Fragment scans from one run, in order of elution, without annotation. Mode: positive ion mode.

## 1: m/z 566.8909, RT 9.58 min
90.976 18
91.984 7
138.038 7
144.933 7
158.964 100
159.966 7
173.047 8
185.888 8
223.229 7
226.952 93
230.927 6
362.926 12
366.910 8
422.963 7
430.913 7
431.909 8
534.409 8
565.147 7

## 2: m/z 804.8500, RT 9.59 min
158.962 17
226.952 100
227.951 11
265.961 13
294.936 20
362.925 60
376.962 9
401.935 14
430.915 76
432.910 9
498.901 27
530.101 8
566.890 12
702.860 13
704.860 8
770.860 12
802.612 9
802.887 13

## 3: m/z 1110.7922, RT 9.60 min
158.965 22
226.953 100
294.941 17
362.925 51
364.926 15
430.912 50
431.920 16
498.904 29
566.894 33
634.886 32
702.866 67
770.859 28
838.834 38
872.833 15
906.830 15
974.814 31
1042.803 17
1110.807 29

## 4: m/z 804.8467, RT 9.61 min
158.965 13
226.952 100
226.989 6
227.955 17
294.937 15
362.924 48
363.212 6
363.925 10
430.914 60
431.915 10
498.898 21
566.889 26
570.300 7
634.873 14
702.857 21
770.851 13
771.763 7
802.590 8

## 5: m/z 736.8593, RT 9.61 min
65.038 4
158.911 4
158.964 22
226.787 4
226.951 100
227.949 11
256.966 4
292.924 4
294.940 11
295.927 4
362.925 34
430.911 57
498.895 18
566.887 12
607.374 4
634.870 8
702.866 14
733.514 4

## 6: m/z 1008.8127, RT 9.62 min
158.965 12
178.943 8
226.951 100
265.965 11
362.923 25
362.985 11
430.914 42
498.899 13
498.959 9
566.889 30
634.871 19
770.850 8
838.846 20
906.816 11
906.833 11
906.853 14
907.838 11
940.935 8

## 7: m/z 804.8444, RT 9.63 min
158.964 12
226.951 100
227.952 10
294.940 6
333.944 6
362.925 57
423.821 6
430.915 50
431.919 9
498.899 23
499.885 7
566.884 31
634.879 10
635.882 10
702.869 15
703.873 7
770.854 10
771.856 7

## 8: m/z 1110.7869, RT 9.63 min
158.963 15
226.952 100
362.927 43
363.937 15
430.912 65
498.904 49
566.886 35
634.876 20
702.859 39
770.853 48
838.831 19
839.832 13
906.819 37
974.814 17
1008.789 10
1042.809 15
1076.803 18
1110.789 12

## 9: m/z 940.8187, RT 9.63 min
158.963 16
166.997 6
226.950 100
265.966 12
362.925 54
376.967 7
429.439 6
430.914 82
498.905 20
499.897 6
566.884 17
566.927 7
587.856 6
634.876 16
702.860 15
770.848 22
838.828 16
906.824 13

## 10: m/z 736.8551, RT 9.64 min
90.977 6
158.965 33
226.951 100
227.949 5
265.966 8
286.988 6
294.937 16
323.113 5
362.926 51
363.931 8
401.939 5
430.912 55
431.914 8
498.895 13
566.800 5
566.879 9
634.874 13
702.858 7

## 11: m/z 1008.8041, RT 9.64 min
45.902 8
158.961 34
226.950 100
227.000 9
294.933 16
362.922 33
430.910 51
431.928 8
498.901 13
566.892 25
634.876 21
673.873 10
702.858 22
703.862 10
770.846 24
838.833 16
879.495 9
937.849 9

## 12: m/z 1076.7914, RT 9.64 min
158.961 14
226.951 100
227.953 12
294.942 10
362.927 25
430.917 35
498.902 18
566.893 13
634.871 12
702.862 12
770.854 10
838.833 13
906.809 15
907.282 9
938.720 10
940.813 16
941.335 9
1042.790 11

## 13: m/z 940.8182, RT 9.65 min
158.965 37
226.951 100
226.988 10
227.964 10
294.939 9
362.925 45
362.981 11
430.913 30
431.915 10
463.048 9
498.898 20
566.882 38
634.872 19
647.483 12
702.870 20
770.852 13
776.875 9
838.825 16

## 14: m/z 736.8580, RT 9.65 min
158.963 18
226.951 100
227.958 16
294.945 10
294.980 13
317.381 7
332.086 8
362.927 41
363.932 15
430.914 47
431.905 14
498.902 17
515.898 8
566.883 9
622.815 8
634.883 14
689.461 8
734.482 9

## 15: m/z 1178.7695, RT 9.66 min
158.961 24
226.951 100
362.926 15
498.913 20
566.893 24
634.878 20
702.853 47
770.831 18
770.877 29
772.842 18
872.840 14
906.804 16
974.826 24
1042.803 18
1043.791 14
1077.298 19
1106.102 16
1166.214 14

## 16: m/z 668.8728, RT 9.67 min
158.966 18
226.950 100
239.136 12
278.894 12
310.864 11
311.294 25
361.214 12
362.921 29
365.140 14
430.911 14
431.921 12
498.913 17
566.900 12
602.425 11
605.905 12
649.101 12
667.120 11
667.330 12

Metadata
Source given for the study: Homo sapiens
Mass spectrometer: maXis
Preparation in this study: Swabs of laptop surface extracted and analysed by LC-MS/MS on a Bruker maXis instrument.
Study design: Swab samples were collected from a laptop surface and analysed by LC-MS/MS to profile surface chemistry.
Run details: setting: laptop surface; material: laptop surface swab
Data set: laptop v3
